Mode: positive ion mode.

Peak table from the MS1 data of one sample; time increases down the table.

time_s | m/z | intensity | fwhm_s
251 | 789.285 | 3.5e4 | 2
251 | 566.349 | 3.5e4 | 2
251 | 575.498 | 3.3e4 | 2
251 | 559.919 | 3.2e4 | 2
251 | 568.220 | 3.2e4 | 2
251 | 970.590 | 2.9e4 | 2
251 | 563.772 | 2.9e4 | 2
251 | 664.082 | 2.8e4 | 3
251 | 655.734 | 2.8e4 | 2
251 | 572.499 | 2.8e4 | 2
251 | 569.781 | 2.6e4 | 2
251 | 787.691 | 2.5e4 | 2
251 | 566.064 | 2.5e4 | 2
251 | 563.625 | 2.5e4 | 2
251 | 569.069 | 2.4e4 | 2
251 | 969.097 | 2.3e4 | 2
251 | 648.225 | 2.2e4 | 1
251 | 661.739 | 2.0e4 | 2
251 | 789.485 | 2.0e4 | 2
251 | 981.108 | 1.8e4 | 1
251 | 575.074 | 6.0e4 | 2
251 | 788.094 | 5.8e4 | 2
251 | 575.786 | 5.0e4 | 2
251 | 667.582 | 5.0e4 | 2
251 | 575.641 | 4.8e4 | 2
251 | 569.351 | 4.8e4 | 2
251 | 574.788 | 4.6e4 | 2
251 | 666.753 | 4.3e4 | 2
251 | 796.699 | 4.3e4 | 2
251 | 789.085 | 4.0e4 | 3
251 | 581.505 | 3.9e4 | 2
251 | 797.692 | 3.9e4 | 2
251 | 797.890 | 3.9e4 | 2
251 | 664.248 | 3.8e4 | 2
251 | 980.355 | 3.8e4 | 3
251 | 575.216 | 3.8e4 | 2
251 | 797.105 | 3.7e4 | 3
251 | 667.419 | 3.5e4 | 2
251 | 574.224 | 3.4e4 | 3
251 | 572.637 | 3.4e4 | 2
251 | 578.790 | 3.3e4 | 2
251 | 571.934 | 3.2e4 | 2
251 | 574.510 | 3.2e4 | 2
251 | 797.494 | 3.2e4 | 2
251 | 567.789 | 3.1e4 | 2
251 | 575.926 | 2.9e4 | 2
251 | 798.091 | 2.9e4 | 2
251 | 788.689 | 2.7e4 | 2
251 | 678.924 | 2.7e4 | 2
251 | 572.784 | 2.6e4 | 2
251 | 992.602 | 2.6e4 | 2
251 | 582.637 | 2.5e4 | 2
251 | 796.495 | 2.5e4 | 2
251 | 981.847 | 2.4e4 | 3
251 | 665.075 | 2.4e4 | 2
251 | 671.418 | 2.4e4 | 2
251 | 992.856 | 2.4e4 | 2
251 | 663.239 | 2.3e4 | 1
251 | 574.084 | 2.3e4 | 2
251 | 664.905 | 2.2e4 | 2
251 | 576.485 | 2.0e4 | 2
251 | 578.087 | 1.9e4 | 2
251 | 576.354 | 1.8e4 | 1
251 | 671.248 | 1.8e4 | 2
251 | 991.112 | 1.7e4 | 2
251 | 674.426 | 6.4e4 | 3
251 | 581.219 | 6.2e4 | 2
251 | 587.654 | 6.1e4 | 2
251 | 681.763 | 6.0e4 | 3
251 | 581.364 | 5.8e4 | 2
251 | 580.656 | 4.4e4 | 2
251 | 580.801 | 4.2e4 | 2
251 | 805.501 | 4.1e4 | 3
251 | 805.704 | 4.1e4 | 2
251 | 587.092 | 4.0e4 | 2
251 | 581.930 | 4.0e4 | 2
251 | 574.368 | 4.0e4 | 2
251 | 580.514 | 3.9e4 | 2
251 | 581.791 | 3.8e4 | 2
251 | 582.074 | 3.6e4 | 2
251 | 991.616 | 3.6e4 | 2
251 | 991.366 | 3.4e4 | 2
251 | 806.694 | 3.4e4 | 3
251 | 674.758 | 3.3e4 | 2
251 | 675.914 | 3.2e4 | 2
251 | 582.215 | 3.1e4 | 2
251 | 581.649 | 3.1e4 | 2
251 | 806.494 | 3.0e4 | 2
251 | 578.928 | 3.0e4 | 2
251 | 580.943 | 3.0e4 | 2
251 | 674.093 | 3.0e4 | 2
251 | 815.499 | 2.7e4 | 2
251 | 678.756 | 2.6e4 | 2
251 | 586.657 | 2.6e4 | 2
251 | 585.219 | 2.4e4 | 2
251 | 585.076 | 2.4e4 | 2
251 | 672.246 | 2.4e4 | 2
251 | 574.649 | 2.3e4 | 2
251 | 578.639 | 2.2e4 | 2
251 | 806.299 | 2.2e4 | 2
251 | 584.650 | 2.0e4 | 2
251 | 679.749 | 2.0e4 | 2
251 | 815.102 | 1.9e4 | 2
251 | 580.368 | 1.6e4 | 2
251 | 583.785 | 1.5e4 | 2
252 | 593.801 | 6.0e4 | 3
252 | 587.511 | 5.6e4 | 2
252 | 682.423 | 5.5e4 | 3
252 | 681.600 | 5.4e4 | 2
252 | 586.947 | 5.4e4 | 2
252 | 587.798 | 4.6e4 | 2
252 | 586.804 | 4.4e4 | 2
252 | 593.658 | 4.0e4 | 2
252 | 588.220 | 3.9e4 | 2
252 | 674.919 | 3.9e4 | 3
252 | 593.095 | 3.8e4 | 2
252 | 587.367 | 3.8e4 | 2
252 | 594.651 | 3.8e4 | 2
252 | 688.935 | 3.7e4 | 2
252 | 814.509 | 3.5e4 | 2
252 | 588.361 | 3.4e4 | 3
252 | 581.082 | 3.4e4 | 3
252 | 814.312 | 3.2e4 | 2
252 | 594.511 | 3.2e4 | 2
252 | 805.907 | 3.0e4 | 2
252 | 815.299 | 2.9e4 | 2
252 | 587.936 | 2.9e4 | 2
252 | 814.710 | 2.8e4 | 2
252 | 588.077 | 2.8e4 | 2
252 | 823.112 | 2.7e4 | 2
252 | 590.798 | 2.7e4 | 2
252 | 594.227 | 2.5e4 | 2
252 | 686.260 | 2.3e4 | 2
252 | 592.950 | 2.3e4 | 2
252 | 688.768 | 2.2e4 | 2
252 | 824.507 | 2.1e4 | 2
252 | 806.897 | 2.1e4 | 2
252 | 590.652 | 2.1e4 | 2
252 | 590.944 | 2.0e4 | 2
252 | 815.701 | 2.0e4 | 2
252 | 591.511 | 1.9e4 | 2
252 | 588.930 | 1.9e4 | 2
252 | 681.430 | 1.9e4 | 2
252 | 689.433 | 1.8e4 | 2
252 | 693.768 | 1.7e4 | 2
252 | 584.513 | 1.6e4 | 2
252 | 807.487 | 1.5e4 | 1
252 | 600.091 | 5.7e4 | 2
252 | 593.942 | 5.4e4 | 3
252 | 689.105 | 4.9e4 | 2
252 | 689.761 | 4.8e4 | 2
252 | 696.439 | 4.1e4 | 3
252 | 697.266 | 4.1e4 | 2
252 | 594.086 | 4.1e4 | 2
252 | 600.801 | 3.9e4 | 2
252 | 696.273 | 3.7e4 | 2
252 | 600.371 | 3.7e4 | 2
252 | 593.234 | 3.7e4 | 2
252 | 599.950 | 3.6e4 | 2
252 | 599.525 | 3.6e4 | 2
252 | 599.670 | 3.3e4 | 2
252 | 600.941 | 3.1e4 | 2
252 | 823.317 | 2.9e4 | 2
252 | 703.611 | 2.5e4 | 2
252 | 824.307 | 2.5e4 | 2
252 | 597.799 | 2.5e4 | 2
252 | 606.806 | 2.4e4 | 2
252 | 824.106 | 2.4e4 | 2
252 | 599.810 | 2.3e4 | 2
252 | 596.954 | 2.2e4 | 2
252 | 831.918 | 2.1e4 | 2
252 | 597.656 | 2.1e4 | 3
252 | 823.517 | 2.0e4 | 2
252 | 832.321 | 1.9e4 | 3
252 | 594.938 | 1.8e4 | 2
252 | 696.113 | 1.6e4 | 2
252 | 697.598 | 1.6e4 | 2
252 | 596.800 | 1.5e4 | 2
252 | 603.651 | 1.5e4 | 2
252 | 604.089 | 1.4e4 | 2
252 | 822.913 | 1.3e4 | 1
252 | 600.231 | 4.9e4 | 2
252 | 606.523 | 4.7e4 | 2
252 | 606.380 | 4.5e4 | 2
252 | 605.816 | 4.0e4 | 2
252 | 606.664 | 3.8e4 | 2
252 | 605.956 | 3.8e4 | 2
252 | 599.380 | 3.7e4 | 2
252 | 605.669 | 3.5e4 | 2
252 | 697.097 | 3.4e4 | 3
252 | 703.777 | 3.4e4 | 2
252 | 832.117 | 2.8e4 | 2
252 | 607.089 | 2.7e4 | 2
252 | 704.435 | 2.5e4 | 2
252 | 607.229 | 2.4e4 | 2
252 | 606.950 | 2.3e4 | 2
252 | 696.772 | 2.3e4 | 2
252 | 840.924 | 2.2e4 | 2
252 | 711.117 | 2.1e4 | 2
252 | 601.084 | 2.1e4 | 2
252 | 606.106 | 2.0e4 | 2
252 | 698.095 | 2.0e4 | 2
252 | 613.662 | 2.0e4 | 2
252 | 593.522 | 1.9e4 | 2
252 | 841.716 | 1.9e4 | 2
252 | 705.264 | 1.8e4 | 2
252 | 705.432 | 1.7e4 | 2
252 | 619.384 | 1.5e4 | 2
252 | 601.651 | 1.5e4 | 2
252 | 607.653 | 1.5e4 | 2
252 | 602.652 | 1.5e4 | 2
252 | 704.116 | 1.4e4 | 2
252 | 841.520 | 1.4e4 | 2
252 | 841.333 | 1.3e4 | 3
252 | 842.112 | 1.3e4 | 2
252 | 599.239 | 1.3e4 | 2
252 | 607.939 | 1.2e4 | 2
252 | 849.934 | 1.1e4 | 2
253 | 612.810 | 4.2e4 | 2
253 | 612.667 | 3.8e4 | 2
253 | 611.959 | 3.2e4 | 2
253 | 612.101 | 3.1e4 | 2
253 | 618.963 | 3.0e4 | 2
253 | 711.771 | 2.6e4 | 2
253 | 606.240 | 2.5e4 | 2
253 | 600.661 | 2.5e4 | 2
253 | 711.940 | 2.4e4 | 2
253 | 612.527 | 2.3e4 | 2
253 | 612.243 | 2.3e4 | 2
253 | 613.377 | 2.3e4 | 2
253 | 618.817 | 2.3e4 | 2
253 | 613.524 | 2.2e4 | 2
253 | 618.393 | 2.1e4 | 2
253 | 710.946 | 2.0e4 | 2
253 | 619.812 | 1.9e4 | 2
253 | 618.537 | 1.9e4 | 2
253 | 718.286 | 1.9e4 | 2
253 | 726.449 | 1.7e4 | 2
253 | 607.371 | 1.7e4 | 2
253 | 619.666 | 1.7e4 | 2
253 | 849.729 | 1.6e4 | 2
253 | 849.529 | 1.5e4 | 2
253 | 611.816 | 1.5e4 | 2
253 | 850.519 | 1.4e4 | 2
253 | 613.236 | 1.4e4 | 2
253 | 859.527 | 1.4e4 | 2
253 | 712.769 | 1.4e4 | 2
253 | 712.277 | 1.2e4 | 2
253 | 858.335 | 1.2e4 | 2
253 | 708.275 | 1.0e4 | 1
253 | 612.957 | 3.1e4 | 2
253 | 619.101 | 3.0e4 | 2
253 | 619.243 | 2.4e4 | 2
253 | 625.390 | 2.1e4 | 2
253 | 625.246 | 2.0e4 | 2
253 | 718.452 | 2.0e4 | 2
253 | 624.681 | 1.9e4 | 2
253 | 624.825 | 1.9e4 | 2
253 | 624.540 | 1.8e4 | 2
253 | 625.114 | 1.7e4 | 2
253 | 625.957 | 1.7e4 | 2
253 | 725.789 | 1.6e4 | 2
253 | 625.533 | 1.6e4 | 2
253 | 613.096 | 1.6e4 | 1
253 | 619.958 | 1.4e4 | 2
253 | 618.678 | 1.3e4 | 2
253 | 858.533 | 1.3e4 | 2
253 | 626.098 | 1.3e4 | 2
253 | 625.819 | 1.3e4 | 2
253 | 850.924 | 1.2e4 | 2
253 | 725.630 | 1.2e4 | 2
253 | 867.542 | 1.2e4 | 2
253 | 859.327 | 1.2e4 | 2
253 | 712.602 | 1.1e4 | 2
253 | 867.336 | 1.1e4 | 2
253 | 725.956 | 1.1e4 | 2
253 | 718.784 | 1.0e4 | 2
253 | 868.332 | 9.7e3 | 2
253 | 631.679 | 2.0e4 | 2
253 | 631.535 | 1.9e4 | 2
253 | 631.823 | 1.9e4 | 2
253 | 630.975 | 1.6e4 | 2
253 | 630.826 | 1.5e4 | 2
253 | 637.827 | 1.4e4 | 2
253 | 619.529 | 1.4e4 | 2
253 | 631.121 | 1.4e4 | 2
253 | 733.954 | 1.3e4 | 2
253 | 625.674 | 1.3e4 | 2
253 | 113.963 | 1.2e4 | 84
253 | 624.971 | 1.2e4 | 2
253 | 733.129 | 1.1e4 | 2
253 | 631.970 | 1.1e4 | 2
253 | 637.124 | 1.0e4 | 2
253 | 876.931 | 9.4e3 | 1
253 | 732.960 | 9.4e3 | 2
253 | 875.946 | 8.9e3 | 1
253 | 632.390 | 8.6e3 | 2
253 | 638.676 | 8.4e3 | 2
253 | 632.104 | 8.3e3 | 1
253 | 876.349 | 7.6e3 | 2
254 | 637.970 | 1.6e4 | 2
254 | 471.183 | 1.6e4 | 3
254 | 637.262 | 1.0e4 | 2
254 | 741.292 | 1.0e4 | 2
254 | 644.259 | 1.0e4 | 2
254 | 650.406 | 9.0e3 | 2
254 | 740.298 | 8.7e3 | 2
254 | 643.551 | 8.5e3 | 2
254 | 643.693 | 8.2e3 | 2
254 | 644.399 | 7.8e3 | 3
254 | 650.692 | 7.6e3 | 2
254 | 649.986 | 7.4e3 | 2
254 | 643.406 | 7.1e3 | 2
254 | 638.252 | 6.9e3 | 2
254 | 643.836 | 6.6e3 | 2
254 | 650.547 | 9.1e3 | 2
254 | 649.839 | 8.2e3 | 2
254 | 747.799 | 7.4e3 | 2
254 | 747.971 | 6.3e3 | 2
254 | 601.873 | 4.3e3 | 3
254 | 748.794 | 5.8e3 | 2
254 | 748.630 | 5.3e3 | 2
254 | 272.936 | 7.0e3 | 3
254 | 934.496 | 6.3e3 | 4
254 | 730.392 | 5.4e3 | 4
255 | 882.528 | 5.4e3 | 4
255 | 930.940 | 4.1e3 | 3
255 | 851.952 | 2.3e4 | 2
255 | 786.342 | 1.9e4 | 3
255 | 852.118 | 1.2e4 | 2
255 | 932.489 | 6.8e3 | 4
255 | 307.180 | 6.1e3 | 2
255 | 929.126 | 4.9e4 | 5
255 | 929.313 | 3.4e4 | 5
255 | 929.499 | 1.5e4 | 3
255 | 929.672 | 6.5e3 | 4
256 | 851.786 | 3.5e4 | 2
256 | 239.966 | 6.8e3 | 4
256 | 314.134 | 4.6e3 | 2
256 | 479.141 | 1.7e4 | 3
257 | 247.244 | 1.3e4 | 2
257 | 934.308 | 3.9e3 | 2
258 | 290.074 | 6.9e3 | 4
258 | 202.215 | 5.5e3 | 2
258 | 782.565 | 3.6e3 | 7
258 | 353.228 | 3.8e3 | 3
259 | 261.110 | 3.4e4 | 3
260 | 852.037 | 4.6e3 | 3
261 | 199.181 | 1.2e4 | 2
261 | 262.236 | 5.5e3 | 2
262 | 412.285 | 1.4e4 | 2
262 | 430.294 | 1.1e4 | 2
262 | 488.295 | 4.2e3 | 2
263 | 504.262 | 5.1e3 | 2
263 | 252.636 | 5.0e3 | 2
264 | 245.138 | 4.8e3 | 2
264 | 257.979 | 3.6e3 | 7
264 | 246.151 | 4.9e3 | 4
265 | 181.085 | 6.4e3 | 2
268 | 657.233 | 4.5e3 | 4
269 | 657.240 | 4.7e3 | 4
269 | 901.710 | 3.9e3 | 3
269 | 946.304 | 3.6e3 | 3
269 | 901.836 | 4.3e3 | 4
271 | 927.094 | 4.8e3 | 3
272 | 927.468 | 5.5e3 | 3
272 | 927.220 | 5.3e3 | 3
272 | 257.979 | 4.1e3 | 2
272 | 927.343 | 6.4e3 | 3
273 | 557.218 | 6.9e3 | 3
275 | 938.300 | 5.5e3 | 4
276 | 287.173 | 8.8e3 | 3
276 | 265.193 | 3.9e3 | 2
277 | 255.945 | 1.3e4 | 25
277 | 367.135 | 7.6e3 | 3
278 | 250.177 | 7.2e3 | 6
280 | 279.092 | 9.3e3 | 76
280 | 362.192 | 5.1e3 | 3
281 | 282.903 | 3.8e3 | 16
282 | 271.188 | 9.4e3 | 2
283 | 225.195 | 4.0e4 | 3
283 | 344.212 | 4.6e3 | 3
284 | 308.126 | 4.5e3 | 3
284 | 257.979 | 4.0e3 | 3
284 | 292.153 | 4.5e4 | 3
286 | 156.040 | 4.7e3 | 124
286 | 143.995 | 3.6e4 | 105
286 | 165.045 | 3.7e3 | 107
287 | 359.290 | 6.9e3 | 3
287 | 185.022 | 3.8e3 | 5
288 | 128.019 | 1.2e4 | 124
289 | 255.945 | 1.4e4 | 14
290 | 353.157 | 1.8e4 | 3
290 | 355.263 | 1.1e4 | 2
290 | 373.275 | 3.7e3 | 2
291 | 309.131 | 5.8e4 | 3
292 | 365.279 | 4.1e3 | 2
292 | 255.157 | 3.8e3 | 3
293 | 257.975 | 4.5e3 | 28
294 | 299.183 | 3.5e4 | 3
